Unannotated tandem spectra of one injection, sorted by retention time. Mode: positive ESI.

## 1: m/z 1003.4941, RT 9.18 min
835.5735 999
836.5765 482
837.5743 209
835.4988 54
715.0287 50
957.4803 47

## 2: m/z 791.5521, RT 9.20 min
791.5481 999

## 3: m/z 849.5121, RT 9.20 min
791.5505 999
792.5497 630
849.5085 103
793.5472 94
792.3876 42
794.5562 42
792.4426 39
162.0467 32
460.4209 32
453.1991 30

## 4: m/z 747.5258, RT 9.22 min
747.5221 999

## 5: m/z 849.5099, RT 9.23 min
791.5486 999
792.5545 508
793.5598 192
745.4983 83
849.5087 82

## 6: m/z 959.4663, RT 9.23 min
791.5490 999
792.5532 423
793.5530 124
680.7119 40
635.3703 39
409.2890 34
957.5086 34

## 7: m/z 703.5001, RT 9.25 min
703.4948 999

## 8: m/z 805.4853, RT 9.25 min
747.5214 999
748.5209 472
749.5211 107
805.4910 84

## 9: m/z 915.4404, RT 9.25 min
747.5195 999
748.5194 489
749.5299 138

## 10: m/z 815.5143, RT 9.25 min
747.5214 999
748.5246 469
749.5171 107
311.2914 101
747.3798 38
750.5141 36
503.2387 33
682.5062 32
781.4576 32

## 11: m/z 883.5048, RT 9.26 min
747.5206 999
748.5263 288
749.5281 102
880.6130 31

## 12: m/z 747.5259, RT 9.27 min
747.5227 999

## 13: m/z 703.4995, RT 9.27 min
703.4966 999
703.9919 6

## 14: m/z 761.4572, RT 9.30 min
703.4959 999
704.4963 274
705.4993 112
702.7343 35
761.4606 34

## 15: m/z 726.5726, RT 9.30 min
311.2969 999
312.3022 188
195.0054 160
659.4732 138
313.3025 79
660.4630 79
726.5742 67
724.4293 62
89.0578 58
356.0279 54
286.2604 49
364.9706 49
140.9067 46

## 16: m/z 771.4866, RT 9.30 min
703.4952 999
311.3002 186
704.5097 176
195.0007 149
659.4865 101
177.1174 66
706.5085 64
203.0746 61
705.4831 55
459.2157 50

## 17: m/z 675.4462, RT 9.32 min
675.4419 999
218.9227 22

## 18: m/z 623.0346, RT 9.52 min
540.0055 999
623.0320 893
477.9883 353
558.0156 275
475.9933 223
455.9887 183
393.9715 180
415.9718 150
413.9761 107
331.9539 102
478.9897 75
541.0042 74
351.9595 65
457.9838 56

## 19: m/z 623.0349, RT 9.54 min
540.0052 999
623.0316 881
477.9902 392
558.0160 386
475.9939 244
455.9849 184
415.9725 142
393.9693 135
413.9764 107
541.0085 101
351.9653 74
331.9537 65
311.9437 56
289.9436 52

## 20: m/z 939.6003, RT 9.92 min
939.5939 999
775.5638 47
640.4141 32

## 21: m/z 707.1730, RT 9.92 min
707.1691 999
357.0727 119
361.0161 80
430.1000 74
360.0425 74
356.0680 66
285.0125 53
231.0909 50
305.0272 43

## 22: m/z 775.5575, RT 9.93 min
775.5495 999
175.1362 51
253.0963 35
621.3750 34
602.3476 32
773.5331 32

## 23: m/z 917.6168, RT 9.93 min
415.1732 999
527.3039 771
471.2380 712
581.2436 593
637.2998 339
416.1784 286
528.3118 255
563.2269 206
583.3763 198
582.2390 177
693.3626 163
731.4219 158
472.2487 150
564.2313 147

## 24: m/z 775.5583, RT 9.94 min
775.5511 999
389.2492 95
195.0061 73
117.0942 57
285.0421 52
679.4648 46
133.0852 40

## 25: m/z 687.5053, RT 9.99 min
687.4988 999
330.8400 16
649.5616 16
188.9076 15
544.2286 15
260.1709 14
149.0439 13
381.1553 13

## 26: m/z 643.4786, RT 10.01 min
643.4749 999
176.0582 30
443.3112 21

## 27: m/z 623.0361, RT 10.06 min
540.0074 999
623.0324 870
477.9894 423
558.0165 316
393.9708 208
475.9930 189
455.9873 172
415.9736 154
413.9760 128
541.0079 128
331.9536 113
351.9629 86
353.9541 61
395.9694 56

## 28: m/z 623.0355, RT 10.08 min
540.0057 999
623.0323 986
477.9901 390
558.0172 301
393.9715 188
475.9941 186
455.9884 173
413.9771 126
415.9727 121
541.0095 109
331.9537 91
351.9615 77
289.9433 61
457.9827 49

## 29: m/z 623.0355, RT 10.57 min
540.0052 999
623.0316 964
477.9898 387
558.0164 314
393.9700 219
475.9928 196
455.9857 154
415.9727 132
413.9754 111
541.0065 87
331.9556 78
351.9589 60
457.9822 59
289.9436 46

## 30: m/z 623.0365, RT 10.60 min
623.0306 999
540.0061 881
477.9895 384
558.0168 230
455.9854 179
393.9713 177
475.9922 175
415.9723 146
413.9774 126
541.0101 119
331.9537 73
351.9615 62
457.9828 47
353.9581 43

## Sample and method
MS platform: maXis
Sample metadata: treatment: Chenodeoxycholic acid; time: 0 h; setting: bioreactor
Dataset: Bile Acid Bioreactor Samples
Accession: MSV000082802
